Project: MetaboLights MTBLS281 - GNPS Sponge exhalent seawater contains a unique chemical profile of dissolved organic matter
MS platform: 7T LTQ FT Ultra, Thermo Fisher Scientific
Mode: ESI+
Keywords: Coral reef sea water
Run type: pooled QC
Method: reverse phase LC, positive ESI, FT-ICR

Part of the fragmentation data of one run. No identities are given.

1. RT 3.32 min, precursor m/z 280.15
133.970:4 150.127:2 152.022:1 156.077:2 162.002:2 164.108:5 176.079:4 180.002:4 190.143:2 192.165:4 194.035:3 200.148:1 206.009:5 207.081:4 208.139:5 209.141:2 216.092:7 218.084:6 219.214:3 220.085:11 221.080:6 221.962:2 223.091:2 234.070:24 235.073:4 236.062:13 237.065:2 238.120:5 244.084:9 245.108:3 248.056:5 250.000:4 252.232:6 261.238:2 262.066:100 263.035:26

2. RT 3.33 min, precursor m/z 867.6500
317.201:25 322.331:27 339.214:9 357.145:16 368.870:7 428.287:10 469.240:24 479.115:16 484.073:20 491.910:20 499.001:35 525.018:16 527.181:22 533.386:28 551.788:22 553.498:12 560.070:16 573.789:15 594.471:25 604.235:15 620.402:22 644.042:9 650.475:17 686.459:12 694.232:32 710.329:12 720.147:22 748.289:33 767.800:7 771.173:11 788.396:14 813.103:39 823.390:17 835.238:41 840.429:31 849.068:100

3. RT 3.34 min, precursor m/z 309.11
136.947:3 177.019:2 180.095:3 204.146:1 205.180:2 206.035:2 218.952:2 222.095:2 229.030:2 235.088:1 236.099:2 237.187:1 244.064:1 245.156:2 246.091:4 247.000:10 248.047:5 249.002:5 250.120:2 251.067:2 261.172:2 262.161:5 263.015:10 264.056:9 265.060:13 266.101:3 272.236:3 273.035:21 274.064:2 279.209:4 280.111:3 281.011:5 290.098:23 291.060:100 292.033:23 300.345:2

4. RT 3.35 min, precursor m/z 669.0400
259.265:4 268.997:4 309.340:4 311.977:4 336.080:5 361.136:8 366.106:4 371.156:4 417.092:6 437.965:5 474.680:4 492.187:5 497.856:6 503.680:4 548.225:4 560.102:5 589.013:7 594.114:5 604.881:7 606.191:25 607.102:13 609.134:8 623.900:14 624.455:7 625.219:17 630.160:6 631.423:4 632.205:23 633.062:17 633.711:7 638.084:7 649.659:10 650.241:91 650.965:100 659.596:20 660.283:4

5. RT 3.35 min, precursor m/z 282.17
136.105:3 138.116:2 150.126:3 152.106:2 164.119:1 166.048:1 170.215:2 178.214:2 180.151:1 180.971:3 182.059:3 183.067:2 192.058:2 194.083:3 196.182:3 198.121:2 202.182:2 208.054:4 209.164:4 218.152:7 220.245:8 222.077:10 223.256:2 223.993:2 226.213:2 236.180:12 237.120:6 238.038:11 240.070:4 246.044:9 250.084:1 251.265:2 254.124:7 264.060:100 265.191:22 267.154:2

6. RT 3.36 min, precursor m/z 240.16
98.108:2 107.969:8 108.952:2 112.053:4 113.976:2 138.140:3 140.100:2 153.991:5 166.020:14 168.156:3 171.887:3 176.182:3 177.027:2 178.034:7 179.138:2 180.072:10 181.235:3 182.032:4 184.118:4 190.014:3 192.082:2 194.005:38 195.122:9 196.033:13 197.957:5 198.892:3 203.935:8 204.844:5 208.033:13 210.089:8 210.807:2 212.096:27 213.050:2 215.848:2 222.047:100 223.003:15

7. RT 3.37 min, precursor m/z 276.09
128.022:3 144.166:2 160.019:3 170.140:2 179.204:3 187.151:2 192.108:2 197.949:3 202.109:3 203.085:7 204.176:3 212.151:4 213.987:9 215.106:3 216.080:13 217.031:3 218.115:3 219.053:3 229.130:3 230.128:24 231.045:12 232.132:24 234.133:4 235.044:2 240.298:6 241.201:3 244.138:3 245.251:3 246.043:5 247.271:4 247.948:6 253.022:2 257.134:19 258.077:100 259.136:16 259.995:3

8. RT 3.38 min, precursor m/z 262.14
145.028:3 145.948:3 148.153:5 152.070:4 158.183:3 159.083:4 171.966:4 173.082:5 174.017:7 176.156:5 178.090:3 183.949:4 186.154:3 188.012:5 188.832:9 190.046:8 192.047:23 198.020:14 200.136:8 201.033:3 202.045:16 203.062:11 204.068:7 211.025:3 216.061:35 217.071:10 217.985:23 219.116:5 220.080:11 226.070:17 230.129:6 232.067:4 234.106:10 235.118:3 244.029:100 245.147:34

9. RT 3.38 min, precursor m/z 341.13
194.997:1 226.079:2 228.173:1 234.921:1 237.006:1 244.140:1 250.927:3 253.274:2 255.278:1 264.139:1 265.977:1 267.020:3 269.165:2 274.793:1 277.093:3 278.147:2 279.148:8 280.203:3 281.042:4 282.046:3 294.084:1 295.078:10 296.090:4 297.129:7 298.216:2 299.246:2 304.139:3 305.147:11 305.958:2 311.220:2 312.036:1 313.138:5 322.157:12 323.014:100 324.171:17 332.008:1

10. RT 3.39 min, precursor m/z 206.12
80.990:3 85.106:2 86.065:4 95.950:3 96.949:2 99.918:2 110.924:2 112.116:3 122.157:3 123.999:7 132.071:8 134.022:3 134.898:4 135.917:3 137.941:6 145.149:2 146.027:11 148.072:3 149.187:2 150.054:6 155.049:2 157.981:2 160.001:38 161.071:5 162.063:12 163.062:8 164.118:23 165.162:8 170.097:2 174.099:13 176.228:4 177.136:3 178.069:49 188.089:100 189.031:14 191.223:4

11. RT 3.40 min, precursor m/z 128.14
72.036:5 81.923:4 82.951:100 84.018:4 85.941:10 100.012:4 100.913:10 110.960:100

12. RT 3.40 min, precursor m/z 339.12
168.128:1 208.074:1 219.994:1 234.102:2 239.130:1 249.011:2 250.222:2 259.122:2 264.243:1 266.109:1 274.981:3 276.128:3 277.116:8 278.175:2 279.228:2 280.062:2 282.940:2 292.186:2 293.110:11 294.130:7 295.135:11 296.289:3 303.129:11 304.028:1 307.024:2 311.107:4 320.266:10 321.060:100 322.146:16 329.688:1

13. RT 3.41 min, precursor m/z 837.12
252.059:12 287.872:5 308.119:8 313.209:6 345.193:5 375.024:25 387.945:9 452.281:6 453.256:11 483.977:17 502.022:14 518.446:8 556.199:15 579.663:10 580.369:8 608.343:12 647.194:6 682.126:6 689.253:21 690.239:11 691.133:15 727.573:8 757.006:18 775.372:6 782.291:5 783.287:7 790.944:4 792.092:12 793.096:32 794.255:10 800.970:18 803.624:5 809.112:6 818.001:18 819.227:100 820.311:40

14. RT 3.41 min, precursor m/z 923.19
300.873:6 329.119:6 354.244:7 364.213:4 378.731:16 379.956:8 395.114:25 445.449:11 466.200:11 470.170:24 488.401:15 503.969:5 545.212:5 579.198:5 592.253:9 622.185:15 660.955:10 690.446:6 712.349:12 721.825:14 734.570:26 744.917:7 774.038:11 779.357:4 802.481:17 810.725:49 836.864:6 842.386:3 851.671:14 860.699:24 862.031:5 879.150:32 887.611:8 904.177:100 905.122:66 905.714:5

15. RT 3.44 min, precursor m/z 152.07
81.001:1 81.957:2 82.880:49 88.940:1 93.863:1 96.039:4 106.942:2 108.021:1 109.073:2 109.980:100 110.893:20 112.040:1 116.988:4 120.029:3 123.982:19 125.038:4 130.977:1 133.946:32 134.903:8

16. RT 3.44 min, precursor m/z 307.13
162.047:4 178.026:2 188.098:1 203.163:2 204.148:2 215.957:1 217.059:4 218.162:2 219.987:2 226.104:1 232.992:3 234.138:1 243.043:2 243.992:6 245.124:11 246.005:4 247.085:4 247.992:1 252.953:2 260.230:4 261.087:7 262.058:6 263.069:19 264.148:5 265.167:2 270.166:3 271.122:8 272.071:3 275.185:2 277.132:4 278.018:2 279.206:3 288.096:13 289.085:100 290.057:18 291.946:1

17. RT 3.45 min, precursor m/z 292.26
128.081:100 129.034:95 150.105:2 152.109:2 160.050:1 164.117:1 165.097:2 185.083:1 188.155:2 192.218:3 200.994:1 203.055:2 203.986:2 212.156:2 216.032:1 217.992:1 219.132:2 220.122:1 228.141:2 229.093:1 230.259:3 232.070:5 233.232:2 234.276:2 238.221:1 246.094:12 247.155:7 248.141:8 249.178:5 250.251:2 256.167:5 257.123:1 260.130:1 264.163:5 274.123:48 275.081:28

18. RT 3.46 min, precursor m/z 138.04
69.001:23 81.958:22 82.925:10 88.036:3 93.057:24 94.083:1 95.049:15 95.982:90 97.026:4 98.043:5 107.956:3 109.119:3 110.042:88 110.990:35 117.069:10 119.930:100 121.050:95 123.032:9 129.039:2

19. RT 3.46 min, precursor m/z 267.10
133.035:1 138.000:2 160.900:2 165.046:3 176.955:2 178.074:2 180.069:4 181.186:3 185.125:1 189.036:2 191.196:1 193.875:2 195.150:3 196.171:1 203.240:2 204.106:1 205.014:10 206.123:3 206.886:5 208.082:2 209.079:1 210.859:1 213.004:1 219.222:1 220.948:18 222.143:3 223.009:18 225.195:3 231.072:12 234.977:4 237.085:2 239.170:3 246.983:1 249.068:100 250.083:15 258.003:4

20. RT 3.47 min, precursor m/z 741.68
223.036:3 272.881:5 335.055:4 349.283:5 382.243:5 408.040:4 481.251:4 497.734:10 507.220:4 527.120:3 538.265:4 553.088:3 562.127:5 597.522:5 609.446:9 616.299:8 626.186:9 652.123:11 654.927:10 661.435:6 669.223:5 670.578:5 679.208:4 695.195:8 696.867:20 697.451:3 705.284:5 705.855:9 708.525:6 709.032:4 711.354:6 722.259:5 723.009:100 724.151:20 729.684:6 732.733:10

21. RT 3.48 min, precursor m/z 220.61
122.028:6 124.057:4 136.129:7 139.005:5 142.135:3 144.172:4 147.055:6 148.061:6 149.033:3 152.076:5 159.123:4 160.068:8 160.990:15 164.188:5 165.009:7 170.056:5 173.225:4 173.936:11 175.118:17 175.970:19 177.026:21 178.146:29 179.114:17 180.080:4 187.217:4 188.012:9 189.070:13 190.227:5 191.199:7 192.037:22 193.152:12 201.935:84 203.043:100 204.038:14 205.132:5 206.057:7

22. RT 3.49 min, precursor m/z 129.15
72.042:4 82.909:97 83.947:100 85.088:5 87.000:32 88.022:11 96.979:25 100.895:19 110.889:83 111.872:28

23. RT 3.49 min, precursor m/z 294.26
128.073:84 129.043:82 161.181:3 192.133:4 195.124:3 204.044:4 204.930:3 208.026:3 211.976:4 216.259:6 219.981:4 221.073:4 222.122:6 223.202:3 224.021:3 230.104:4 231.005:5 232.044:8 233.059:3 234.072:14 235.055:4 235.998:5 246.131:2 248.136:24 249.123:14 250.143:17 251.247:4 258.159:7 259.085:5 262.103:3 264.071:3 266.251:6 273.094:3 276.046:100 277.060:62 285.809:3

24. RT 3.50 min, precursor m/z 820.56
291.953:7 348.948:6 367.999:7 395.352:10 411.097:15 427.129:4 435.900:11 439.941:4 448.339:7 469.861:4 482.259:6 512.283:4 539.079:6 576.159:16 598.323:11 626.889:5 634.054:15 651.651:34 671.304:12 684.050:6 706.877:4 738.756:6 740.169:6 749.299:4 759.030:8 761.036:9 761.723:14 765.974:4 774.316:13 776.309:4 776.953:7 784.011:23 800.196:5 801.930:100 802.539:66 803.345:34

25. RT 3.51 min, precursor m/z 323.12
187.162:1 193.212:1 195.072:2 203.218:1 211.264:1 222.068:1 223.152:2 233.262:3 233.983:1 235.129:1 241.156:1 249.108:2 250.207:2 259.112:3 260.034:1 261.167:5 262.029:1 262.996:4 264.157:4 275.207:2 277.081:12 277.853:2 279.109:14 287.090:6 288.035:3 293.184:3 294.314:2 295.158:4 302.818:1 305.109:100 306.081:19 307.129:1 313.823:2

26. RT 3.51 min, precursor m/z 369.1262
226.150:1 240.824:1 242.075:2 262.186:2 262.797:2 278.137:2 283.253:2 286.345:1 289.184:1 291.238:1 296.310:3 298.293:2 305.179:1 306.136:1 307.069:7 308.163:1 308.678:2 309.242:3 310.144:3 310.935:2 322.119:3 323.057:9 324.127:5 325.107:8 326.159:2 327.023:1 332.203:4 333.117:10 334.046:5 337.039:2 338.068:2 340.157:2 341.181:4 350.137:21 351.039:100 352.055:14

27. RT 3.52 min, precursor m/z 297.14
164.951:2 167.069:2 178.028:2 194.107:2 196.095:2 197.046:2 206.247:2 207.204:1 208.085:3 209.043:3 218.162:2 219.120:3 220.129:3 223.069:2 225.215:3 227.046:2 232.827:3 235.070:3 236.048:4 237.143:16 237.945:4 241.052:1 249.109:3 250.238:2 251.040:12 251.987:6 252.988:11 254.254:5 261.124:7 261.934:2 265.099:2 269.030:6 278.064:12 278.979:100 280.066:17 297.138:5

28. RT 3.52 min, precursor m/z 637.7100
265.055:5 316.161:6 322.095:6 349.281:4 357.309:4 410.771:6 455.236:7 475.266:15 479.182:5 485.526:5 488.149:6 513.449:5 518.168:4 519.410:4 522.035:5 530.113:5 531.421:4 540.012:4 549.327:18 574.169:5 575.148:24 578.448:5 579.713:9 591.044:8 592.399:8 593.260:38 597.072:5 597.858:13 599.410:13 600.932:27 602.126:12 610.497:5 618.648:18 619.214:96 620.236:100 621.322:9

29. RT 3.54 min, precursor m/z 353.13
168.116:2 192.069:1 212.036:1 222.046:2 247.120:2 248.045:1 262.052:2 263.976:2 264.869:2 272.332:2 273.056:2 274.202:2 279.111:2 281.242:2 288.134:2 289.147:6 290.195:5 291.168:8 292.130:4 293.053:5 294.072:4 299.147:3 306.163:3 307.059:14 308.138:8 309.097:17 310.192:4 316.193:4 316.970:5 318.105:3 321.972:2 323.259:4 324.917:2 334.113:25 335.076:100 336.072:20

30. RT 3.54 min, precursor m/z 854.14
277.217:3 279.257:7 317.953:3 353.047:5 374.333:1 402.038:8 404.081:9 442.287:8 457.416:6 467.979:13 470.365:6 499.947:4 549.244:5 551.759:9 559.651:7 564.078:13 581.300:4 621.535:4 693.778:4 694.531:8 725.204:5 727.571:14 770.639:10 772.011:8 782.287:9 790.206:5 791.452:33 799.784:6 805.869:3 807.779:8 809.419:8 817.877:4 834.983:9 836.153:100 854.138:12

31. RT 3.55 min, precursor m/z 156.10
73.997:2 85.038:2 95.954:10 96.940:8 110.043:15 111.012:5 111.877:6 113.936:100 114.867:5 121.091:2 123.993:6 126.026:3 128.008:23 129.077:2 137.959:53 138.910:18

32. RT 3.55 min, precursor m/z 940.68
369.315:17 374.124:16 436.249:33 442.167:3 488.972:12 513.286:20 570.088:16 624.365:19 635.563:39 648.204:19 674.241:17 752.102:25 809.343:40 818.496:25 833.137:28 868.316:28 876.155:25 878.369:15 880.113:43 903.787:36 904.924:17 922.233:100 923.287:32 924.082:64

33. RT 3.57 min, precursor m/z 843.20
365.382:5 377.027:7 391.968:3 412.075:7 418.205:7 421.697:4 433.123:5 447.083:1 457.880:5 469.569:11 540.110:9 563.338:14 606.194:7 626.148:12 665.278:33 670.465:4 686.324:19 698.087:10 709.119:4 710.195:4 757.203:4 769.382:15 783.494:6 788.836:12 799.045:5 800.276:6 807.172:27 825.279:100 825.975:13

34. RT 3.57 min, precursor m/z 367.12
213.075:2 222.976:2 230.084:2 236.179:3 241.228:2 260.322:2 271.113:2 276.148:2 277.224:5 278.086:3 280.076:3 284.039:2 286.730:2 291.969:5 302.152:2 303.238:3 304.032:8 305.211:8 306.257:10 307.029:5 308.221:2 320.154:3 321.110:12 322.214:8 323.244:11 324.127:2 325.101:2 331.091:11 332.102:6 334.270:3 335.248:3 340.051:2 348.172:34 349.042:100 350.099:24 357.948:5

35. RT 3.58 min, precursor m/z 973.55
405.333:15 417.035:37 517.197:62 577.277:36 625.371:53 644.946:33 647.625:37 649.738:55 665.227:75 753.179:100 891.404:47 941.544:30 954.729:73 971.699:53

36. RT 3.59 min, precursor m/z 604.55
278.304:3 294.910:6 312.087:4 318.081:3 328.210:3 407.249:3 423.820:3 429.117:3 440.084:3 458.361:6 485.984:4 488.584:3 497.093:4 499.085:5 501.064:5 523.574:3 529.313:3 540.177:8 543.317:3 544.412:7 550.086:5 550.995:7 555.902:3 558.466:12 559.106:4 560.072:14 561.191:10 568.049:13 568.999:28 570.146:5 586.068:100 586.667:15 587.191:54 588.093:4 595.263:3 596.832:4

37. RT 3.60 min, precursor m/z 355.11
201.013:1 228.137:2 232.207:3 239.062:2 240.121:1 247.083:1 248.155:2 249.067:2 250.302:3 266.154:2 267.186:2 269.095:3 274.196:2 275.158:2 276.007:1 277.163:2 283.105:2 291.130:3 293.106:6 294.050:6 295.110:4 301.280:3 308.116:4 309.214:9 310.243:5 311.122:14 312.171:4 318.009:3 319.080:10 320.188:3 323.192:2 327.215:2 333.021:2 336.182:16 337.062:100 338.134:15

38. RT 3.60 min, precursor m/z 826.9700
331.401:21 356.952:22 358.138:36 395.453:17 401.118:11 403.364:19 447.428:25 489.001:27 490.168:23 507.214:14 518.995:19 527.775:11 608.575:43 611.745:65 620.081:48 626.292:11 671.304:13 679.649:34 703.349:27 704.869:43 713.194:17 720.809:27 721.731:100 726.111:27 726.874:15 728.956:17 747.011:81 760.293:26 772.797:9 778.492:32 779.945:19 782.124:59 783.353:27 798.440:11 807.963:98 809.063:79

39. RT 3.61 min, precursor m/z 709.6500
232.097:4 256.181:3 284.077:6 308.179:7 382.147:4 400.123:6 412.874:3 414.164:3 420.321:3 427.096:3 459.137:4 460.986:3 473.177:11 484.142:5 522.893:3 555.098:8 563.063:3 600.537:6 620.240:3 624.386:10 629.394:3 634.701:4 649.239:5 651.282:3 655.259:3 656.141:3 663.383:4 665.341:4 666.257:3 672.887:6 674.228:15 681.308:13 687.327:5 690.349:10 691.139:100 692.286:22

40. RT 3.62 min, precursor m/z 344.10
171.111:2 194.072:2 204.225:3 231.035:3 238.998:3 240.087:3 244.025:3 247.173:2 254.079:3 264.246:5 266.114:3 269.091:2 270.089:3 281.192:3 281.942:3 283.097:3 284.107:8 285.094:2 294.207:3 298.051:14 298.961:6 300.130:13 301.185:6 303.249:2 307.203:2 308.120:17 308.929:4 312.358:3 313.121:2 314.276:2 316.125:4 317.242:2 325.096:18 326.077:100 327.100:30 335.125:4
